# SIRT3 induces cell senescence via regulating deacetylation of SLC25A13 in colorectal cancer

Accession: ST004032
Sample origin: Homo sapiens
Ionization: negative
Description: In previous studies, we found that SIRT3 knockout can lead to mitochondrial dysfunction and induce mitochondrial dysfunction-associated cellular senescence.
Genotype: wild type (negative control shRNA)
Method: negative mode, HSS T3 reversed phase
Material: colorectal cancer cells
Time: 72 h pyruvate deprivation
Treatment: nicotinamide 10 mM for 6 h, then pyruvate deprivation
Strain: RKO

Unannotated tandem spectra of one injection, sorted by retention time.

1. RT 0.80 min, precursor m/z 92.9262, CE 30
[[92.9261, 100]]

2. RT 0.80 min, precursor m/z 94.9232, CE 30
[[94.9232, 100]]

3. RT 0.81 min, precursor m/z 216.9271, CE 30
[[78.9572, 34]|[96.9203, 31]|[96.9677, 100]|[120.9530, 8]|[148.9481, 10]|[198.9163, 15]]

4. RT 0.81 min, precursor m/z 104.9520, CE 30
[[62.6672, 11]|[68.7442, 60]|[76.9571, 100]|[96.8364, 26]|[99.1823, 12]|[99.6638, 15]|[103.1738, 12]|[104.9516, 74]]

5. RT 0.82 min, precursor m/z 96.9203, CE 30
[[78.9572, 100]|[96.9203, 15]]

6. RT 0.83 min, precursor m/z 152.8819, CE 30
[[72.0073, 3]|[92.9262, 50]|[93.0440, 17]|[94.9232, 100]|[108.0547, 3]|[110.0704, 7]|[136.0499, 5]|[137.0338, 20]]

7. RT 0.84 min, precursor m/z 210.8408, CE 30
[[92.9262, 100]|[94.9232, 98]|[154.0104, 13]|[154.0604, 16]]

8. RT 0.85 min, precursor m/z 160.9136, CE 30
[[69.0989, 4]|[72.0072, 4]|[74.0229, 12]|[87.0546, 4]|[92.9261, 71]|[102.9547, 3]|[104.0334, 100]|[131.0441, 20]]

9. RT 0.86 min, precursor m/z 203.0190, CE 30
[[102.0541, 6]|[127.0494, 13]|[128.0334, 12]|[145.0600, 100]|[146.0440, 45]|[168.0260, 8]|[203.0189, 7]]

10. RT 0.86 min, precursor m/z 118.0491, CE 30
[[72.0073, 58]|[74.0229, 100]|[118.0491, 29]]

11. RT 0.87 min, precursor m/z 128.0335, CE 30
[[69.1553, 1]|[82.0280, 2]|[85.0278, 2]|[128.0334, 100]]

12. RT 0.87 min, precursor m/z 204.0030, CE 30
[[102.0542, 12]|[128.0334, 19]|[145.0601, 5]|[146.0440, 100]|[147.0477, 5]|[168.0261, 19]]

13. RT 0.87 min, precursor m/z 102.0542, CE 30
[[84.0438, 1]|[102.0542, 100]]

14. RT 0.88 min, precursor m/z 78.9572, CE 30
[[78.9170, 2]|[78.9572, 100]]

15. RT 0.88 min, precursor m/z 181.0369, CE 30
[[61.9864, 3]|[124.0055, 100]|[145.0600, 13]|[146.0438, 4]]

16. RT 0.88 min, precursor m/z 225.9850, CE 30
[[168.0261, 100]|[169.0298, 5]|[225.9850, 20]]

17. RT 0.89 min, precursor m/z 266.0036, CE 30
[[92.9261, 10]|[96.9678, 3]|[102.0542, 14]|[128.0334, 21]|[146.0440, 100]|[147.0477, 4]|[266.0031, 3]]

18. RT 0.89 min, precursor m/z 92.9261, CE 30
[[66.0197, 1]|[70.2015, 2]|[92.9261, 100]]

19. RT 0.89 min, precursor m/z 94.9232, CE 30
[[55.9330, 1]|[69.9498, 2]|[94.9232, 100]]

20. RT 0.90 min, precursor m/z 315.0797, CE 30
[[78.9571, 4]|[96.9678, 11]|[102.0542, 10]|[124.0055, 7]|[128.0334, 15]|[146.0440, 100]|[147.0476, 4]|[168.0260, 33]|[198.9164, 8]|[216.9269, 7]|[315.0796, 7]]

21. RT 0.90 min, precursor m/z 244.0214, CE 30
[[59.0121, 24]|[78.9571, 34]|[89.0225, 11]|[96.9675, 16]|[101.0224, 26]|[102.0540, 7]|[119.0331, 36]|[124.0055, 72]|[128.0333, 7]|[146.0440, 60]|[152.9940, 100]|[168.0260, 41]|[171.0046, 48]|[209.0648, 8]]

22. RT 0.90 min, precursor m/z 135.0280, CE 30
[[59.0121, 7]|[72.9913, 9]|[75.0069, 100]|[96.9677, 7]|[117.0175, 8]|[135.0281, 51]]

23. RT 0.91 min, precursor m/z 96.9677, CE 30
[[78.9572, 100]|[96.9677, 20]]

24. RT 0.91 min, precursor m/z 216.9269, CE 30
[[78.9572, 34]|[96.9202, 4]|[96.9677, 100]|[198.9163, 13]]

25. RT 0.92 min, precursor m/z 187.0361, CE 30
[[78.9572, 31]|[82.0279, 12]|[96.9680, 11]|[98.9717, 10]|[125.0702, 8]|[125.0954, 100]|[128.0335, 31]|[129.0179, 8]|[130.0492, 10]|[131.0804, 34]|[170.0434, 10]]

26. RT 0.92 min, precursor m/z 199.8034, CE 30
[[78.9572, 3]|[140.0100, 4]|[162.8374, 61]|[164.8344, 57]|[199.8034, 100]]

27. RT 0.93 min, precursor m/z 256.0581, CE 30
[[59.0121, 23]|[71.0120, 4]|[78.9571, 16]|[89.0227, 10]|[92.9258, 5]|[100.0386, 16]|[101.0224, 23]|[119.0331, 47]|[124.0055, 23]|[136.9157, 16]|[166.0162, 11]|[198.9166, 6]|[220.0819, 5]|[256.0583, 100]]

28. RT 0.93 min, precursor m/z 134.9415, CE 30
[[59.0121, 8]|[72.9913, 9]|[75.0069, 100]|[96.9677, 13]|[117.0175, 5]]

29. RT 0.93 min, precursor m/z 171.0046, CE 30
[[78.9572, 100]|[96.9677, 19]|[171.0047, 25]]

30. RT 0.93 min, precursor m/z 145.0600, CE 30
[[67.9819, 9]|[102.0542, 100]|[128.0334, 55]]
